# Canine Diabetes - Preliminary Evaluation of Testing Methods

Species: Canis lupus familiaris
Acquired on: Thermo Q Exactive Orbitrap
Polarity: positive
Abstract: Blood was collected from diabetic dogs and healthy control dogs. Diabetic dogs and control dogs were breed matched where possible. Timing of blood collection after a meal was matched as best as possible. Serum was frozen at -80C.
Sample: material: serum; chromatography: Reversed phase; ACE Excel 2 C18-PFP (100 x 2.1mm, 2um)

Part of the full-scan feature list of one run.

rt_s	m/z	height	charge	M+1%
442	225.1093	1.8e5	-	-
443	236.1275	4.7e5	1	14
443	82.0221	4.4e5	-	-
444	89.5067	1.1e6	-	-
445	258.1693	4.9e5	1	17
445	367.1491	3.4e5	1	19
445	188.1276	1.7e5	-	-
445	102.0061	1.8e5	-	-
446	143.0729	5.5e5	1	8
446	160.0753	2.5e5	1	10
446	180.5193	2.4e5	2	16
446	201.0326	1.9e5	2	21
446	192.0686	1.7e5	-	-
446	144.0806	5.1e5	1	13
446	189.5247	2.2e5	2	21
446	262.0137	2.2e5	1	16
446	232.1537	9.3e5	1	12
446	295.0052	4.2e5	-	-
446	224.0677	2.7e5	1	15
446	102.0075	1.7e5	-	-
447	83.5168	1.6e5	-	-
447	82.0221	4.9e5	-	-
447	231.1697	4.0e5	1	13
447	223.1071	3.2e5	1	14
447	307.9770	2.5e5	1	17
448	136.1119	3.9e5	1	11
448	123.0487	3.1e5	-	-
448	102.0607	2.1e5	-	-
448	95.0438	1.6e5	-	-
448	152.0360	1.1e6	2	15
448	110.5217	6.3e5	-	-
448	97.9913	4.9e5	-	-
448	140.5281	2.7e5	-	-
448	132.0806	2.1e5	1	12
448	83.5169	1.8e5	-	-
449	104.0301	1.0e6	-	-
449	204.1226	4.8e5	1	9
449	83.5169	1.7e5	-	-
450	207.1124	1.6e5	-	-
450	146.0598	5.9e5	1	10
